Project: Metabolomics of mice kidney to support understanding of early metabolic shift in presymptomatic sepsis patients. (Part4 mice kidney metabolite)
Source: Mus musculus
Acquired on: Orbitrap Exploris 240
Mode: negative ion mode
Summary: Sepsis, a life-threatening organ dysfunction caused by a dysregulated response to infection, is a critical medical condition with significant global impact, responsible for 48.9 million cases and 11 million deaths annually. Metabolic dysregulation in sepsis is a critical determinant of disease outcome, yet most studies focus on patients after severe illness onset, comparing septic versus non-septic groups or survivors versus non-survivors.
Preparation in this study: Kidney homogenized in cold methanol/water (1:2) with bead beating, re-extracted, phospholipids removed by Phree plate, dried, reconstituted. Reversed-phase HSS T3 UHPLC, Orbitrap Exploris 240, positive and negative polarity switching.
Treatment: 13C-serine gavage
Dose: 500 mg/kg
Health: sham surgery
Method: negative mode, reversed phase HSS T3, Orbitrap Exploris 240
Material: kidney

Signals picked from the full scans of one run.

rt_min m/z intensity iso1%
14.28 321.872 4.4e4 -
14.28 215.846 4.1e4 -
14.29 133.907 2.0e5 -
14.29 113.926 9.1e4 -
14.29 523.774 8.0e4 -
14.29 124.891 4.1e4 -
14.31 202.929 3.1e5 -
14.31 83.931 2.6e5 -
14.31 116.921 1.8e5 -
14.31 102.934 1.5e5 -
14.31 145.941 1.4e5 -
14.31 148.919 1.3e5 -
14.31 146.931 1.3e5 -
14.31 117.929 1.3e5 -
14.31 175.962 1.0e5 -
14.31 86.947 1.0e5 -
14.31 84.939 9.6e4 -
14.31 104.929 8.1e4 -
14.31 207.931 8.0e4 -
14.31 102.942 7.6e4 -
14.31 171.932 7.5e4 -
14.31 369.877 7.4e4 -
14.31 115.957 6.5e4 -
14.31 201.957 5.5e4 -
14.32 322.888 4.5e4 -
14.34 292.883 4.6e4 -
14.35 338.874 2.9e5 -
14.35 561.865 1.2e5 -
14.35 176.949 5.8e4 -
14.35 583.810 4.3e4 -
14.36 136.906 4.4e4 -
14.38 575.125 4.6e4 -
14.39 92.920 4.3e4 -
14.39 195.855 4.0e4 -
14.40 480.180 4.9e4 -
14.40 519.778 4.5e4 -
14.41 403.166 5.1e4 -
14.41 84.991 4.5e4 -
14.41 478.777 4.4e4 -
14.41 374.132 4.3e4 -
14.43 445.239 4.7e4 -
14.43 622.707 4.3e4 -
14.43 524.775 4.1e4 -
14.44 456.131 1.0e5 -
14.44 444.106 8.1e4 -
14.44 487.170 6.2e4 -
14.44 461.216 5.3e4 -
14.44 294.869 4.5e4 -
14.44 498.139 4.4e4 -
14.44 503.155 4.1e4 -
14.45 474.192 3.1e5 33
14.45 402.163 2.1e5 -
14.45 464.164 1.9e5 35
14.45 454.135 1.5e5 -
14.45 450.184 1.1e5 29
14.46 404.161 8.2e4 -
14.46 473.190 6.8e4 -
14.46 633.166 5.4e4 -
14.46 622.760 4.5e4 -
14.46 428.187 4.0e4 -
14.47 383.189 2.3e5 -
14.47 470.198 8.9e4 -
14.47 591.120 4.8e4 -
14.47 712.458 4.7e4 -
14.48 460.213 1.7e5 -
14.48 440.155 7.4e4 -
14.48 466.160 6.3e4 -
14.48 452.181 4.7e4 -
14.49 446.103 7.8e4 -
14.49 410.198 5.7e4 -
14.50 738.768 4.0e4 -
14.51 384.193 5.8e4 -
14.52 265.148 5.4e4 -
14.54 353.849 4.2e4 -
14.60 197.808 4.2e4 -
14.68 747.691 4.5e4 -
14.70 99.962 4.4e4 -
14.71 223.901 1.3e5 -
14.72 149.004 4.5e4 -
14.74 353.849 4.0e4 -
14.78 306.924 4.3e4 -
14.79 518.831 4.1e4 -
14.80 182.902 4.2e4 -
14.80 738.766 4.1e4 -
14.83 201.859 2.6e5 -
14.83 202.929 5.8e4 -
14.83 116.921 5.8e4 -
14.83 500.784 5.0e4 -
14.83 237.824 4.2e4 -
14.83 117.929 4.2e4 -
14.84 322.889 4.3e4 -
14.85 301.815 4.0e4 -
14.90 191.932 4.1e4 -
14.92 175.962 6.1e4 -
